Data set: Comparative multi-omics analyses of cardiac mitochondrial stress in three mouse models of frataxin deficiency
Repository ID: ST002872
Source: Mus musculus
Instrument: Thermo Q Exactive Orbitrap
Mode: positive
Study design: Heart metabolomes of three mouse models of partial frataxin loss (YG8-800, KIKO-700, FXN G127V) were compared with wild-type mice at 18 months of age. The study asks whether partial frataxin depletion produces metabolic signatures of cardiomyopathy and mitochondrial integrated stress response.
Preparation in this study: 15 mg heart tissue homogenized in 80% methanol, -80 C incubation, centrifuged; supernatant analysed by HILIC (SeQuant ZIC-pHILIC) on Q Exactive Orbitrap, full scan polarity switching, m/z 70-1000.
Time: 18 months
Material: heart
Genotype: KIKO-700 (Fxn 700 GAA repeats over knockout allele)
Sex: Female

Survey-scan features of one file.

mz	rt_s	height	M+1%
251.185	675	6.5e4	-
148.097	675	6.3e4	-
72.081	675	6.2e4	-
263.050	675	5.5e4	-
241.130	675	5.5e4	-
150.058	675	5.0e4	-
218.113	676	8.3e4	-
219.098	676	7.7e4	-
483.187	676	6.5e4	-
305.171	676	5.8e4	-
482.198	676	5.5e4	-
72.793	676	3.5e4	-
838.219	676	3.3e4	-
242.126	676	3.2e4	-
118.065	676	3.2e4	-
188.128	676	3.2e4	-
233.059	677	3.1e5	-
428.179	677	2.2e5	-
677.137	677	2.2e5	-
291.065	677	1.3e5	-
513.140	677	1.3e5	-
77.021	677	1.1e5	-
162.022	677	1.0e5	-
595.159	677	1.0e5	-
76.021	677	9.1e4	-
366.144	677	6.9e4	-
962.239	677	6.5e4	-
142.032	677	5.7e4	-
553.119	677	5.2e4	-
156.042	677	5.0e4	-
155.118	677	4.6e4	-
377.099	677	4.1e4	-
154.086	677	3.8e4	-
205.082	677	3.1e4	-
693.101	678	5.5e4	-
520.182	678	5.2e4	-
346.038	678	4.5e4	-
76.020	678	4.5e4	-
202.108	678	4.1e4	-
153.102	678	3.8e4	-
150.091	678	3.4e4	-
241.155	680	2.7e5	-
146.118	680	2.5e5	-
144.102	680	2.4e5	-
290.087	680	2.3e5	-
227.125	680	1.6e5	-
225.072	680	1.1e5	-
208.075	680	1.1e5	-
333.169	680	9.7e4	-
195.032	680	9.5e4	-
127.087	680	9.5e4	-
199.039	680	9.4e4	-
245.059	680	8.9e4	-
387.064	680	8.1e4	-
210.113	680	7.8e4	-
220.118	680	7.8e4	-
166.052	680	7.2e4	-
137.100	680	7.2e4	-
207.078	680	7.2e4	-
182.081	680	6.3e4	-
198.124	680	5.6e4	-
153.139	680	3.1e4	-
166.055	680	3.1e4	-
114.062	681	7.5e4	-
984.217	681	5.1e4	-
336.140	681	4.8e4	-
227.103	681	4.0e4	-
178.123	681	2.8e4	-
637.158	682	3.5e5	27
357.123	682	1.3e5	-
653.122	682	7.8e4	-
358.073	682	7.0e4	-
633.192	682	5.3e4	-
331.183	682	4.1e4	-
182.058	682	3.5e4	-
124.051	682	3.5e4	-
519.179	683	2.4e5	-
659.140	683	7.1e4	-
232.129	683	6.1e4	-
114.063	683	6.0e4	-
340.081	683	4.7e4	-
219.109	683	4.7e4	-
222.080	683	3.2e4	-
160.076	683	2.8e4	-
383.117	683	2.7e4	-
175.071	685	7.8e4	-
678.139	685	6.3e4	-
158.165	685	6.1e4	-
541.161	685	5.2e4	-
154.061	685	4.6e4	-
111.092	685	4.1e4	-
165.102	685	3.4e4	-
270.101	686	3.3e5	-
352.055	686	2.5e5	-
172.072	686	2.3e5	-
493.092	686	2.0e5	-
365.105	686	1.7e5	-
249.108	686	1.5e5	-
477.114	686	1.2e5	-
230.140	686	1.0e5	-
215.223	686	8.5e4	-
304.176	686	7.4e4	-
306.075	686	7.3e4	-
214.099	686	6.5e4	-
699.117	686	6.3e4	-
110.071	686	6.1e4	-
490.177	686	6.0e4	-
306.130	686	5.3e4	-
148.034	686	3.7e4	-
275.171	686	3.7e4	-
148.079	687	2.4e5	-
425.044	687	2.0e5	-
130.045	687	1.7e5	-
148.107	687	1.1e5	-
473.162	687	1.1e5	-
245.074	687	7.6e4	-
262.151	687	6.9e4	-
139.018	687	6.2e4	-
122.085	687	6.0e4	-
160.097	687	5.4e4	-
173.128	687	5.3e4	-
201.124	687	4.9e4	-
164.067	687	4.4e4	-
130.043	687	4.2e4	-
141.102	687	3.8e4	-
172.061	688	1.9e5	-
345.096	688	1.0e5	-
152.038	688	9.4e4	-
130.057	688	8.4e4	-
157.134	688	7.6e4	-
292.083	688	7.5e4	-
529.174	688	7.5e4	-
176.071	688	5.0e4	-
178.050	688	4.0e4	-
480.114	689	3.6e5	14
198.043	689	2.8e5	-
131.034	689	2.3e5	-
335.064	689	2.2e5	-
189.087	689	1.9e5	-
392.034	689	1.3e5	-
268.060	689	1.2e5	-
337.079	689	1.2e5	-
227.034	689	1.2e5	-
199.181	689	1.0e5	-
136.022	689	8.2e4	-
227.061	689	7.9e4	-
161.071	689	7.2e4	-
162.055	689	7.1e4	-
613.178	689	6.2e4	-
166.051	689	5.5e4	-
252.083	689	5.4e4	-
594.399	689	5.1e4	-
373.322	689	4.5e4	-
154.053	689	4.1e4	-
155.045	689	3.9e4	-
170.042	691	3.4e5	-
233.150	691	2.9e5	-
214.091	691	2.8e5	-
667.136	691	1.7e5	-
688.115	691	1.1e5	-
466.125	691	1.0e5	-
304.100	691	1.0e5	-
139.123	691	9.7e4	-
261.156	691	9.5e4	-
220.025	691	9.2e4	-
131.047	691	9.0e4	-
164.071	691	8.1e4	-
131.163	691	8.0e4	-
502.096	691	7.9e4	-
361.059	691	7.8e4	-
100.112	691	7.7e4	-
172.116	691	6.1e4	-
539.088	691	6.0e4	-
165.066	691	5.0e4	-
178.086	691	4.5e4	-
156.102	691	4.4e4	-
207.124	691	4.2e4	-
282.118	692	1.3e5	-
359.148	692	1.1e5	-
208.064	692	1.0e5	-
355.042	692	8.9e4	-
180.087	692	8.7e4	-
464.136	692	7.8e4	-
140.082	692	6.9e4	-
230.051	692	5.8e4	-
85.028	692	5.4e4	-
213.094	692	4.3e4	-
345.106	692	4.1e4	-
107.070	692	4.1e4	-
130.054	693	1.5e5	-
339.065	693	1.4e5	-
317.095	693	1.3e5	-
339.077	693	1.0e5	-
319.080	693	9.1e4	-
158.081	693	8.0e4	-
296.117	693	7.9e4	-
279.093	693	6.9e4	-
226.038	693	6.8e4	-
114.070	693	6.4e4	-
148.499	693	5.4e4	-
